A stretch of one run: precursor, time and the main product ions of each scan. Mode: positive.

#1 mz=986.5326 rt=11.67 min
major [25-100%]: 782.5634,783.5698,146.9800. moderate [5-25%]: 723.4896,599.5035,784.5733,355.0685,226.9478,724.4987,808.5760,850.5625,299.0579,599.4622,783.4800,300.0568,809.5787,371.1030,780.5444.

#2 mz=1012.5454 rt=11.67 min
major [25-100%]: 808.5816,809.5842,749.5150,146.9808. moderate [5-25%]: 625.5104,810.5728,226.9545,158.9638,750.4799,626.5385,603.5427,782.5509,809.4421,808.4495,876.5636,877.5649. minor [0-5%]: 625.4046,783.5449.

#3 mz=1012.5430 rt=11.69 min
major [25-100%]: 808.5734,809.5862,146.9796,749.4900. moderate [5-25%]: 625.5142,750.4929,226.9482,810.5969,809.4564,750.4460,782.5848,876.5665,782.5427,603.5212,810.5468,600.5033,806.5651,158.9546.

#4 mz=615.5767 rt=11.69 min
major [25-100%]: 615.5771. moderate [5-25%]: 613.5458,613.5921. minor [0-5%]: 247.1253,613.4344,612.5515,343.2141,177.1594,342.2659,613.4831,204.9876,584.5387,482.3498.

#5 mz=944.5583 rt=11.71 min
major [25-100%]: 808.5848,146.9790,625.5209,809.5845,749.5082,750.5098. moderate [5-25%]: 626.5182,226.9523,625.4615,750.4635,603.5126,810.5928,808.4323,751.5163,604.5305,355.0536,750.4200,359.0216.

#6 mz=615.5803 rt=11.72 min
major [25-100%]: 615.5797. minor [0-5%]: 613.5431,284.2713,613.6129,249.1514,161.1011,250.1413,485.2159.

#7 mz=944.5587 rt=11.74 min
major [25-100%]: 808.5818,146.9783,809.5937,749.5077,625.5115. moderate [5-25%]: 626.5157,750.5076,226.9488,810.5842,603.5099,941.7394,751.4987,625.4213. minor [0-5%]: 604.5581,604.5258,782.5723,723.4985,603.4559.

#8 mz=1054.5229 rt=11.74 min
major [25-100%]: 782.5689,783.5663. moderate [5-25%]: 723.5028,146.9805,783.5067,226.9509,808.5665,782.4549,599.5012,724.4899,784.5768,577.5226,158.9652,850.5212,782.3703,599.4324. minor [0-5%]: 785.5847,362.9212.

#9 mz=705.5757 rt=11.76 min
major [25-100%]: 705.5720,703.5641,335.2157,184.0715,337.2367,226.9488,369.3511. moderate [5-25%]: 703.5096,311.2542,336.2198,702.5628,703.4423,319.2242,702.6412,338.2328,674.5548,161.1310,312.2639.

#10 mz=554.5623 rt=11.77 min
major [25-100%]: 554.5650. moderate [5-25%]: 552.5208,330.3063. minor [0-5%]: 551.6126,143.1074,524.4246,552.3513,443.0864,111.0899.

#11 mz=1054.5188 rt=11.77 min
major [25-100%]: 782.5706,783.5662,723.4854. moderate [5-25%]: 724.5010,146.9722,226.9453,784.5696,808.6027,850.5667,600.4824,599.4671,780.5582,781.5546,626.5134,809.6068,784.4944,850.5073,808.5282.

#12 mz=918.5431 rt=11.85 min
major [25-100%]: 782.5655,146.9793,723.4926,783.5690,599.4963. moderate [5-25%]: 724.4907,600.5093,226.9515,577.5195,784.5743,600.4584,164.9913,577.4700,725.4927,578.5194. minor [0-5%]: 780.5071,646.2740,916.8080.

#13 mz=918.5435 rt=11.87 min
major [25-100%]: 782.5610,146.9791,783.5727,723.4969,599.4935. moderate [5-25%]: 577.5178,600.5075,784.5775,724.5019,578.5192,725.5027,600.4702,808.5714,226.9555,597.4847,601.4971. minor [0-5%]: 784.5337,146.9365.

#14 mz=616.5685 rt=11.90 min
major [25-100%]: 616.5596. minor [0-5%]: 613.5937,614.5206,483.2743,310.2794,614.5784,355.2549,614.3183,163.1061.

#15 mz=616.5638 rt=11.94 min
major [25-100%]: 616.5584. moderate [5-25%]: 310.3089,343.2222,483.2844,332.2882,249.1456,584.3818.

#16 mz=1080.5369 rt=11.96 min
major [25-100%]: 808.5840,809.5796,749.5084. moderate [5-25%]: 750.5081,810.5815,782.5694,808.4794,625.5133,146.9799,783.5543,783.5865,876.5641,750.4376,751.5240,877.5625,270.9785,226.9486,808.3979.

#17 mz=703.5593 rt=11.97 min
major [25-100%]: 335.2178,184.0712,226.9515,703.5657,700.6573,337.1907. moderate [5-25%]: 158.9620,701.6345,701.5884,311.2648,336.2015,337.2361,700.5610,339.2863,319.2324,333.1625,225.0995,701.3505.

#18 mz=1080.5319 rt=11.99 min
major [25-100%]: 808.5859,809.5899. moderate [5-25%]: 782.5612,625.5269,749.5008,810.6020,808.4464,146.9806,783.5747,750.5100,226.9501,876.5693,877.5767,603.5025,756.5615,1012.7183,626.5200. minor [0-5%]: 599.5161.

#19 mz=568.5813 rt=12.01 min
major [25-100%]: 568.5800. moderate [5-25%]: 566.5678,226.9526,158.9625. minor [0-5%]: 227.9557,566.2188,311.3035,434.9541,566.4651,418.1772.

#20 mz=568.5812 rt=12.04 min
major [25-100%]: 568.5789. moderate [5-25%]: 226.9495,566.5646,158.9595. minor [0-5%]: 566.4528,566.4095,227.9553,370.3405,294.9384,283.2564,184.0794,241.1270,363.2998,228.9445,364.3975.

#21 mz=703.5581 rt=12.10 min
major [25-100%]: 335.2159,703.5646,184.0700. moderate [5-25%]: 336.2210,337.2328,226.9499. minor [0-5%]: 339.2904,337.1918,701.6307,701.5065,338.2134,333.1833,369.3487,335.1289,336.1574,700.6225,147.1164.

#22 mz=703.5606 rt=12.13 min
major [25-100%]: 184.0708,335.2162,703.5569. moderate [5-25%]: 339.2852,336.2206,337.2313,340.2828,185.0698,313.2701. minor [0-5%]: 279.2617,149.1309,135.1143,266.2683,226.9530,364.2635,311.2626,701.5438,107.0849.

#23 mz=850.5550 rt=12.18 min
major [25-100%]: 782.5655,146.9802,723.4949,783.5747,599.5018. moderate [5-25%]: 577.5166,724.4988,784.5744,600.5039,578.5275,184.0687,725.4941. minor [0-5%]: 164.9839,601.4818,467.2440,723.3607,722.4802,579.5216.

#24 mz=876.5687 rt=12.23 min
major [25-100%]: 808.5793,146.9799,749.5096,625.5144,809.5879. moderate [5-25%]: 226.9499,750.5073,603.5333,626.5198,810.5865,362.9266,430.9132,751.5111,336.9222,158.9642. minor [0-5%]: 604.5146,164.9909,200.9497.

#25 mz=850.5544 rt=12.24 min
major [25-100%]: 782.5652,146.9805,723.4919,599.4985,783.5702. moderate [5-25%]: 577.5135,724.4903,600.5049,226.9512,784.5713,578.5153,725.5018. minor [0-5%]: 164.9915,780.5379,601.5150,430.9118,467.2546,147.9850.

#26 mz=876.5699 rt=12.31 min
major [25-100%]: 808.5800,146.9792,625.5172,809.5793,749.5101,750.5170. moderate [5-25%]: 226.9502,603.5281,810.5751,626.5162,604.5356,336.9279,164.9959,751.4943,200.9555,627.5257,362.9113,599.5026.

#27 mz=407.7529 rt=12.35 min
major [25-100%]: 355.1900,335.1651,163.0145,354.1951,353.1769,337.1805. moderate [5-25%]: 184.0731,185.0095,327.1552,189.0065,174.9870,124.9973,203.0213,356.1869,333.1570,330.0305,181.0212,240.0984.

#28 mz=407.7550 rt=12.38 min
major [25-100%]: 355.1911,163.0189,335.1592,353.1805,327.1601,337.1811. moderate [5-25%]: 184.0719,356.2000,331.2178,124.9995,174.9933,354.1922,203.0206,355.1326,189.0056,190.9908,256.0059,181.0449.

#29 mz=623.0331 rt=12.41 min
major [25-100%]: 540.0073,623.0319,477.9938,558.0162,475.9900. moderate [5-25%]: 393.9654,455.9846,541.0051,415.9662,413.9765,331.9500,289.9479,351.9583,457.9821,291.9430,247.9331,329.9603,204.9759.

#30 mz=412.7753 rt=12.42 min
major [25-100%]: 337.2025,338.2090. moderate [5-25%]: 355.2187,163.0148,339.2144,319.1883,359.2406,181.0231,341.2176,216.9782,124.9984,357.2323,320.1842,360.2452,184.0772,338.1705,258.0171,240.1012.

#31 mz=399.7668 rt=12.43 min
major [25-100%]: 339.2203,357.2306. moderate [5-25%]: 184.0685,331.2139,163.0133,337.2005,340.2091,133.9665,313.2010,181.0254,125.0025,311.1877,341.2216,321.2132,329.1988,358.2318,113.9651,255.9989.

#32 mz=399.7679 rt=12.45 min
major [25-100%]: 339.2161,357.2292. moderate [5-25%]: 331.2194,340.2206,184.0740,124.9995,337.2011,311.2892,321.2083,133.9676,163.0141,313.1904,115.9629,255.9993,329.1978,358.2371,115.9442,151.9799.

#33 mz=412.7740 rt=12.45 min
major [25-100%]: 337.2041. moderate [5-25%]: 339.2176,338.2051,124.9979,163.0148,319.1936,355.2112,357.2293,359.2486,337.1403,341.2338,184.0705,320.2038,345.2250. minor [0-5%]: 360.2213,224.1039,340.2227,216.9784.

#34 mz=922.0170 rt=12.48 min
major [25-100%]: 922.0168,301.1353. moderate [5-25%]: 301.0908. minor [0-5%]: 226.9533,325.0038,303.1538,302.1450,109.0564,342.0418,220.9404,723.4952,751.6428,504.2532,878.4934,129.0983,601.4023.

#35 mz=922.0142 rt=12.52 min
major [25-100%]: 922.0145,301.1394. moderate [5-25%]: 302.1352. minor [0-5%]: 789.9479,513.2349,272.1274,110.0746,552.8548,912.8799,303.1434,344.8536.

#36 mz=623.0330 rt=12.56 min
major [25-100%]: 540.0068,623.0323,477.9887,558.0144. moderate [5-25%]: 475.9968,455.9891,393.9679,413.9738,541.0095,415.9732,331.9509,289.9423,457.9751,287.9500,351.9580,291.9385. minor [0-5%]: 559.0187,269.9362.

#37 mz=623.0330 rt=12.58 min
major [25-100%]: 623.0327,540.0070,477.9871,558.0196,393.9712. moderate [5-25%]: 475.9931,455.9892,413.9769,415.9718,541.0102,331.9521,289.9463,351.9602,290.9258,333.9532,457.9824,353.9510,269.9389.

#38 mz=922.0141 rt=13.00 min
major [25-100%]: 922.0134. moderate [5-25%]: 301.1398. minor [0-5%]: 644.0060,302.1349,677.9296,789.9903,808.7780.

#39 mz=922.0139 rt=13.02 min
major [25-100%]: 922.0140. moderate [5-25%]: 301.1339. minor [0-5%]: 789.9768,135.0064,677.9383,316.7549,588.6301,677.9893,617.7520.

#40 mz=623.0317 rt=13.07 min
major [25-100%]: 623.0311,540.0060,477.9886,558.0184,475.9931. moderate [5-25%]: 393.9702,455.9871,413.9764,331.9524,415.9703,541.0063,351.9579,289.9417,457.9828,353.9525,478.9777. minor [0-5%]: 269.9368,125.9894.

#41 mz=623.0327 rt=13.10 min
major [25-100%]: 540.0059,623.0313,477.9879,558.0179,475.9926. moderate [5-25%]: 393.9688,455.9857,413.9777,415.9712,541.0071,331.9529,351.9592,457.9818,289.9435,269.9372. minor [0-5%]: 395.9667,559.0169,291.9393.

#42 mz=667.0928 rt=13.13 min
major [25-100%]: 622.0302. moderate [5-25%]: 621.9583,623.0422,540.0126. minor [0-5%]: 621.9056,624.0469,541.0139,393.9641,557.9991,539.9445,327.0609,558.0331.

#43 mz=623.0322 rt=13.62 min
major [25-100%]: 540.0049,623.0319,477.9890,558.0187. moderate [5-25%]: 393.9704,475.9937,455.9863,331.9517,413.9777,415.9726,541.0087,351.9584,457.9862,289.9404,291.9372,559.0247,478.9765. minor [0-5%]: 329.9577.

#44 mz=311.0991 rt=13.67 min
major [25-100%]: 279.0729. moderate [5-25%]: 311.0971,280.0757,264.0550. minor [0-5%]: 149.0250,291.0860,271.2614,278.9951,278.9755,259.0710.

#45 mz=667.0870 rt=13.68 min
major [25-100%]: 622.0245. moderate [5-25%]: 623.0190,540.0081. minor [0-5%]: 558.0161,415.9777,621.8552,477.9916,413.9734,456.0070,624.0355,326.9027,539.9407,391.9932,353.9724,361.0276,393.9691,402.8794,622.8950.

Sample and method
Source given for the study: animalia
Acquired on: maXis
Preparation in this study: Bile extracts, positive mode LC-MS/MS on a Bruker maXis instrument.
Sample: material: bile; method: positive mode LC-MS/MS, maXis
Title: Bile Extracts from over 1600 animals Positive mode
